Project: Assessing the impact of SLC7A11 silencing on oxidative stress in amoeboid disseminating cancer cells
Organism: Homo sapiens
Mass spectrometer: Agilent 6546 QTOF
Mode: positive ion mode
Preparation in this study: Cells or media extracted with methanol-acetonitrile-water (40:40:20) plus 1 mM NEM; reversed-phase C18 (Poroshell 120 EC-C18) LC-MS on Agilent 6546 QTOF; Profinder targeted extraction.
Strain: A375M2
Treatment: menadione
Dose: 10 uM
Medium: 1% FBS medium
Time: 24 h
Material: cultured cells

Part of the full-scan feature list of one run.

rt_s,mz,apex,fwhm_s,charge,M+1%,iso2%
176,272.942,1.1e4,5,1,23,-
176,400.859,9.9e3,8,-,-,-
176,468.847,9.8e3,6,1,27,29
176,158.963,9.6e3,5,-,-,-
176,263.144,8.9e3,6,-,-,-
176,604.821,7.5e3,5,-,-,-
176,232.906,7.5e3,4,-,-,-
176,300.893,7.2e3,5,-,-,-
176,672.808,6.8e3,5,-,-,-
176,504.855,5.8e3,3,-,-,-
177,242.915,1.5e4,8,-,-,-
177,242.923,1.2e4,7,-,-,-
177,430.911,9.3e3,5,-,-,-
177,362.924,8.4e3,5,-,-,-
177,536.834,8.1e3,5,-,-,-
177,600.279,7.9e3,7,-,-,-
177,702.859,5.8e3,5,-,-,-
177,740.797,5.8e3,5,-,-,-
177,566.887,5.5e3,5,-,-,-
178,422.853,3.0e4,4,-,-,-
178,490.840,2.8e4,4,-,-,-
178,162.950,1.6e4,5,-,-,-
178,710.766,1.5e4,4,-,-,-
178,626.814,1.5e4,4,-,-,-
178,558.827,1.4e4,5,-,-,-
178,694.800,1.4e4,4,-,-,-
178,332.884,1.3e4,4,-,-,-
178,302.853,1.2e4,4,-,-,-
178,280.871,1.1e4,5,-,-,-
178,224.905,1.1e4,6,-,-,-
178,552.810,1.1e4,4,-,-,-
178,620.796,1.0e4,4,-,-,-
178,778.752,1.0e4,4,-,-,-
178,762.789,9.8e3,5,-,-,-
178,846.740,8.6e3,4,-,-,-
178,830.775,7.9e3,5,-,-,-
178,574.793,7.8e3,4,-,-,-
178,506.808,7.7e3,4,-,-,-
178,370.840,7.1e3,4,-,-,-
178,688.782,6.1e3,5,-,-,-
178,898.761,6.0e3,4,-,-,-
178,506.819,5.9e3,4,-,-,-
180,254.897,2.3e4,3,-,-,-
181,288.858,2.2e4,4,-,-,-
181,328.850,1.5e4,3,-,-,-
181,306.868,1.3e4,6,-,-,-
181,180.903,7.9e3,5,-,-,-
181,448.808,5.9e3,3,-,-,-
183,244.869,6.3e3,4,-,-,-
192,296.064,2.8e4,5,1,11,14
192,191.039,2.2e4,5,1,6,-
192,515.210,1.4e4,4,1,21,-
192,441.174,1.1e4,5,1,17,-
192,553.165,8.7e3,4,-,-,-
192,463.155,8.0e3,4,-,-,-
192,338.048,6.0e3,5,-,-,-
193,164.028,1.3e4,5,-,-,-
193,259.123,7.1e3,7,-,-,-
195,203.051,1.8e4,10,-,-,-
195,102.054,6.6e3,5,-,-,-
196,192.023,2.0e4,6,1,8,-
196,405.021,1.7e4,5,-,-,-
196,271.963,1.4e4,7,-,-,-
196,333.963,1.1e4,6,-,-,-
196,383.039,8.4e3,4,-,-,-
196,142.947,6.8e3,13,-,-,-
196,524.979,5.9e3,5,-,-,-
196,546.959,5.5e3,5,-,-,-
197,355.945,1.3e4,7,-,-,-
197,229.979,5.8e3,7,-,-,-
199,180.903,9.5e3,13,-,-,-
200,674.029,9.4e3,6,1,26,-
200,426.987,6.1e3,7,-,-,-
201,125.046,1.1e4,7,-,-,-
201,206.054,9.0e3,16,-,-,-
202,119.060,1.6e4,8,1,7,-
202,652.048,1.0e4,6,1,27,-
202,426.990,9.5e3,7,-,-,-
202,630.067,7.7e3,5,1,29,-
202,108.044,6.0e3,5,-,-,-
203,354.075,2.6e4,5,1,17,-
203,110.059,8.2e3,8,-,-,-
203,474.032,5.5e3,4,-,-,-
204,314.083,2.2e4,5,-,-,-
204,129.138,7.0e3,5,-,-,-
205,274.090,2.2e4,5,1,12,-
205,292.101,1.4e4,5,-,-,-
205,113.029,9.2e3,5,-,-,-
205,130.049,7.4e3,6,-,-,-
205,310.111,6.1e3,4,-,-,-
206,1014.993,2.0e4,5,1,24,-
206,410.023,1.6e4,5,-,-,-
207,1036.974,2.9e4,5,1,32,10
207,1058.955,2.5e4,6,1,27,12
207,1080.937,1.3e4,7,1,29,-
207,280.897,1.1e4,10,-,-,-
207,376.918,9.5e3,11,-,-,-
208,1102.919,7.2e3,7,1,23,-
208,394.928,7.1e3,16,-,-,-
209,114.065,3.6e4,6,1,11,-
209,595.927,2.0e4,6,1,18,-
209,115.049,1.5e4,5,-,-,-
209,661.050,1.0e4,4,1,13,-
209,683.032,9.1e3,4,-,-,-
209,263.145,8.3e3,4,-,-,-
209,705.013,7.6e3,4,-,-,-
209,639.068,7.1e3,4,-,-,-
209,416.910,5.6e3,9,-,-,-
210,154.058,1.7e4,4,-,-,-
210,136.047,1.6e4,4,-,-,-
210,545.950,1.5e4,10,1,21,-
210,567.933,1.4e4,9,1,21,11
210,170.032,7.1e3,4,-,-,-
210,176.040,6.0e3,5,-,-,-
210,693.902,5.5e3,9,-,-,-
212,335.093,2.8e4,5,-,-,-
212,471.998,2.0e4,5,1,15,-
212,357.247,1.4e4,5,1,20,-
212,568.181,9.0e3,5,-,-,-
212,493.980,8.6e3,4,-,-,-
212,113.070,6.8e3,8,-,-,-
213,450.016,3.6e4,4,1,12,-
213,126.054,3.2e4,8,1,10,-
213,343.232,3.0e4,5,1,17,-
213,155.117,2.0e4,6,-,-,-
213,110.059,1.9e4,7,-,-,-
213,368.021,1.5e4,5,-,-,-
213,169.132,1.5e4,6,-,-,-
213,141.065,1.1e4,5,-,-,-
213,200.931,8.4e3,6,-,-,-
214,152.056,3.3e4,6,-,-,-
214,523.995,3.2e4,8,1,15,-
214,348.068,3.0e4,5,1,14,-
214,100.111,2.4e4,4,-,-,-
214,524.054,1.5e4,5,1,22,-
214,371.227,1.1e4,4,-,-,-
214,119.034,1.0e4,7,-,-,-
214,324.057,9.5e3,5,-,-,-
214,286.175,8.9e3,4,-,-,-
214,211.143,8.4e3,5,-,-,-
214,466.010,8.1e3,6,-,-,-
214,110.070,7.5e3,5,-,-,-
214,361.181,7.3e3,4,-,-,-
214,702.066,7.2e3,5,-,-,-
214,410.274,7.1e3,5,-,-,-
214,135.030,6.8e3,5,-,-,-
214,303.237,6.5e3,6,-,-,-
214,199.107,6.3e3,4,-,-,-
214,766.035,6.2e3,5,1,40,-
214,102.054,6.0e3,5,-,-,-
214,444.028,5.9e3,5,-,-,-
214,370.279,5.8e3,6,-,-,-
214,198.087,5.5e3,4,-,-,-
215,281.123,3.6e4,4,1,14,-
215,708.076,2.7e4,6,1,27,13
215,160.132,2.6e4,4,-,-,-
215,235.118,2.2e4,5,-,-,-
215,250.092,1.5e4,6,-,-,-
215,130.085,1.3e4,5,-,-,-
215,428.284,1.3e4,5,1,25,-
215,226.154,1.3e4,5,-,-,-
215,100.075,1.2e4,6,-,-,-
215,150.054,1.2e4,7,-,-,-
215,293.193,9.1e3,9,1,19,-
215,806.051,9.1e3,6,-,-,-
215,298.095,7.8e3,5,-,-,-
215,465.982,7.4e3,7,-,-,-
215,828.033,7.0e3,6,1,29,-
215,171.148,6.8e3,5,-,-,-
215,158.117,5.9e3,6,-,-,-
215,613.155,5.5e3,5,-,-,-
216,214.154,3.3e4,6,1,15,-
216,115.122,2.3e4,6,-,-,-
216,294.141,2.3e4,7,1,17,-
216,589.940,1.9e4,15,1,18,7
216,266.184,9.9e3,5,-,-,-
216,181.096,9.5e3,6,-,-,-
216,255.132,8.9e3,5,-,-,-
216,141.138,8.9e3,6,-,-,-
216,297.227,8.1e3,5,-,-,-
216,110.096,6.3e3,7,-,-,-
216,311.242,6.2e3,6,-,-,-
216,494.294,6.0e3,5,1,32,-
216,418.240,6.0e3,6,-,-,-
217,314.206,3.6e4,5,1,20,-
217,316.123,1.9e4,6,1,24,-
217,561.942,1.2e4,17,-,-,-
217,229.153,9.1e3,5,-,-,-
217,611.922,9.1e3,17,-,-,-
217,122.059,7.0e3,8,-,-,-
217,123.116,5.4e3,5,-,-,-
218,485.355,1.7e4,6,1,32,-
218,424.100,6.8e3,5,-,-,-
218,446.081,6.6e3,5,-,-,-
218,330.200,6.5e3,6,-,-,-
218,248.148,6.2e3,5,-,-,-
219,241.153,3.0e4,6,1,16,-
219,170.080,1.9e4,6,-,-,-
219,106.064,1.6e4,6,-,-,-
219,583.924,1.4e4,23,1,18,-
219,123.067,1.0e4,6,-,-,-
219,178.992,6.0e3,7,-,-,-
220,200.973,1.8e4,7,-,-,-
220,158.153,1.4e4,6,-,-,-
221,241.117,1.9e4,6,1,15,-
221,162.973,1.4e4,7,-,-,-
221,130.097,1.3e4,6,-,-,-
221,214.944,9.7e3,16,-,-,-
221,283.138,8.8e3,5,-,-,-
221,322.146,7.7e3,7,-,-,-
221,121.943,7.3e3,10,-,-,-
221,605.907,5.7e3,27,-,-,-
221,142.947,5.5e3,21,-,-,-
222,152.944,2.5e4,7,-,-,-
222,136.966,2.1e4,17,-,-,-
222,280.090,9.1e3,25,-,-,-
223,138.964,1.0e4,18,-,-,-
226,164.929,2.3e4,18,-,-,-
226,156.032,5.9e3,12,-,-,-
227,162.049,1.4e4,9,-,-,-
227,118.085,1.3e4,13,-,-,-
227,190.991,1.0e4,8,-,-,-
227,203.051,8.5e3,15,-,-,-
228,212.973,1.7e4,9,1,12,-
228,341.109,7.0e3,7,-,-,-
229,363.091,3.1e4,10,1,14,-
229,379.055,7.2e3,8,1,21,-
229,195.001,5.9e3,9,-,-,-
230,385.072,3.1e4,10,1,17,-
230,154.941,8.4e3,15,-,-,-
230,206.956,5.8e3,11,-,-,-
232,136.930,2.8e4,33,-,-,-
232,214.980,1.3e4,17,1,22,72
233,102.942,6.6e3,17,-,-,-
240,242.000,1.3e4,18,-,-,-
242,109.991,6.4e3,27,-,-,-
244,254.185,2.1e4,19,-,-,-
245,246.933,6.7e3,19,-,-,-
247,203.222,1.6e4,11,1,16,-
250,162.973,1.3e4,15,-,-,-
253,220.018,1.6e4,7,-,-,-
253,160.981,8.0e3,7,-,-,-
253,336.920,6.2e3,4,-,-,-
253,368.873,5.8e3,8,-,-,-
254,292.956,2.1e4,5,-,-,-
254,453.316,1.9e4,14,1,32,-
254,218.938,1.3e4,33,-,-,-
254,182.963,1.2e4,8,-,-,-
254,176.946,1.2e4,8,-,-,-
254,116.967,9.5e3,6,-,-,-
254,132.956,9.2e3,7,-,-,-
254,352.909,9.0e3,6,-,-,-
254,138.973,9.0e3,5,-,-,-
254,252.143,8.5e3,6,-,-,-
254,294.141,8.1e3,6,-,-,-
254,314.938,7.7e3,5,-,-,-
254,132.076,7.5e3,16,-,-,-
254,200.138,7.4e3,6,-,-,-
254,128.985,7.0e3,5,-,-,-
254,424.932,6.3e3,5,-,-,-
254,320.954,6.0e3,4,-,-,-
254,100.990,5.5e3,9,-,-,-
255,232.977,2.6e4,5,-,-,-
255,134.978,1.8e4,5,-,-,-
255,188.988,1.5e4,6,-,-,-
255,202.179,1.4e4,6,-,-,-
255,118.086,1.4e4,8,-,-,-
255,139.023,1.2e4,8,-,-,-
255,385.073,1.2e4,13,-,-,-
255,330.927,1.1e4,9,-,-,-
255,214.154,9.6e3,6,-,-,-
255,173.010,8.4e3,6,-,-,-
255,102.091,6.8e3,5,-,-,-
255,430.948,5.8e3,6,-,-,-
256,198.036,2.5e4,6,-,-,-
256,405.025,2.0e4,9,-,-,-
256,340.269,1.3e4,9,-,-,-
256,235.117,1.3e4,8,-,-,-
256,192.997,1.2e4,6,-,-,-
256,330.011,1.2e4,6,-,-,-
256,255.132,1.1e4,7,-,-,-
256,170.011,1.1e4,7,-,-,-
256,226.154,1.0e4,6,-,-,-
256,406.027,9.9e3,7,-,-,-
256,144.101,9.2e3,8,-,-,-
256,167.017,8.4e3,6,-,-,-
256,254.996,8.1e3,6,-,-,-
256,100.010,7.2e3,5,-,-,-
256,211.007,6.7e3,6,-,-,-
257,281.123,2.5e4,7,1,14,-
257,331.013,9.4e3,6,-,-,-
257,106.064,8.4e3,14,-,-,-
257,145.048,8.2e3,7,-,-,-
257,464.061,8.0e3,8,-,-,-
257,304.014,6.9e3,7,-,-,-
257,252.964,6.1e3,6,-,-,-
257,258.142,5.6e3,7,-,-,-
258,124.075,3.4e4,14,1,10,-
258,236.997,3.3e4,6,1,10,-
258,158.153,1.9e4,11,-,-,-
258,368.972,1.3e4,6,-,-,-
258,105.000,1.2e4,5,-,-,-
258,258.978,1.1e4,8,-,-,-
258,407.029,8.3e3,5,-,-,-
258,248.030,8.1e3,7,-,-,-
258,183.111,7.9e3,32,-,-,-
258,407.040,7.4e3,5,-,-,-
258,444.987,7.3e3,6,-,-,-
258,400.118,7.0e3,4,-,-,-
258,487.045,6.0e3,7,-,-,-
258,635.129,5.7e3,8,-,-,-
258,531.020,5.6e3,8,-,-,-
258,140.985,5.5e3,7,-,-,-
259,170.080,2.6e4,13,-,-,-
259,503.022,1.9e4,6,1,16,-
259,423.006,1.6e4,5,-,-,-
259,341.109,1.5e4,10,1,20,-
259,545.091,1.5e4,10,1,32,-
259,509.039,1.4e4,6,1,26,-
259,406.943,1.3e4,8,-,-,-
259,465.063,1.0e4,6,1,43,-
259,111.007,1.0e4,6,-,-,-
259,241.153,9.5e3,14,-,-,-
259,230.988,8.5e3,5,-,-,-
259,230.980,8.0e3,8,-,-,-
259,389.047,7.2e3,11,-,-,-
259,428.924,6.7e3,9,-,-,-
260,258.108,2.1e4,14,1,13,-
260,567.075,2.1e4,11,-,-,-
260,523.107,1.9e4,11,1,25,24
260,427.007,7.9e3,13,-,-,-
260,124.990,7.6e3,8,-,-,-
260,259.073,7.0e3,19,-,-,-
260,795.150,6.8e3,11,1,36,-
260,470.993,6.6e3,33,-,-,-
260,195.002,5.9e3,12,-,-,-
260,525.002,5.5e3,8,-,-,-
261,539.075,3.3e4,12,1,21,14
261,561.057,1.7e4,12,1,24,15
261,311.005,1.5e4,19,1,16,-
261,304.987,1.3e4,15,-,-,-
261,184.072,1.2e4,13,-,-,-
261,773.169,9.3e3,10,1,39,29
261,450.990,9.3e3,27,1,24,-
261,283.138,6.1e3,11,-,-,-
261,181.096,6.1e3,17,-,-,-
262,241.117,1.1e4,70,-,-,-
262,275.035,1.1e4,15,-,-,-
262,130.096,9.3e3,14,-,-,-
262,370.102,7.4e3,10,-,-,-
262,138.065,6.0e3,10,-,-,-
262,715.038,5.9e3,22,-,-,-
263,209.058,1.1e4,17,-,-,-
263,508.941,7.9e3,30,-,-,-
263,789.136,6.9e3,12,1,39,-
263,379.055,5.6e3,15,-,-,-
263,178.016,5.5e3,27,-,-,-
264,129.138,1.8e4,33,-,-,-
264,225.017,7.6e3,18,-,-,-
264,257.055,5.5e3,18,-,-,-
265,280.090,9.1e3,25,1,23,-
265,203.222,7.6e3,32,-,-,-
267,501.128,8.3e3,16,1,24,-
267,511.074,7.6e3,14,-,-,-
268,418.057,2.0e4,13,-,-,-
268,112.111,1.1e4,39,-,-,-
269,489.093,2.3e4,17,1,26,9
269,167.996,1.6e4,13,-,-,-
269,186.021,5.5e3,10,-,-,-
270,486.958,1.5e4,36,1,16,14
270,127.086,1.2e4,36,-,-,-
270,297.037,7.7e3,15,-,-,-
270,449.013,7.3e3,37,-,-,-
270,239.041,6.6e3,10,-,-,-
271,121.991,1.2e4,14,-,-,-
271,174.012,9.4e3,11,-,-,-
271,100.038,9.1e3,31,-,-,-
271,368.074,9.1e3,12,1,28,-
271,402.079,8.4e3,12,1,37,-
271,173.091,8.3e3,38,-,-,-
271,214.001,7.3e3,14,-,-,-
271,401.007,5.6e3,24,-,-,-
272,127.058,2.9e4,39,1,11,-
272,130.049,2.8e4,14,1,10,-
272,239.033,2.1e4,27,-,-,-
272,102.054,1.8e4,42,-,-,-
272,140.001,1.4e4,14,-,-,-
272,439.111,9.2e3,19,1,31,-
272,452.942,9.0e3,36,-,-,-
273,365.939,6.0e3,15,-,-,-
274,343.959,1.3e4,16,-,-,-
274,451.146,7.6e3,18,-,-,-
274,198.023,6.0e3,14,-,-,-
275,224.071,1.2e4,35,-,-,-
275,458.959,6.6e3,38,-,-,-
275,399.018,5.7e3,36,1,32,-
277,239.041,8.5e3,35,-,-,-
277,492.975,6.5e3,35,-,-,-
279,127.050,6.4e3,38,-,-,-
279,114.073,6.1e3,38,-,-,-
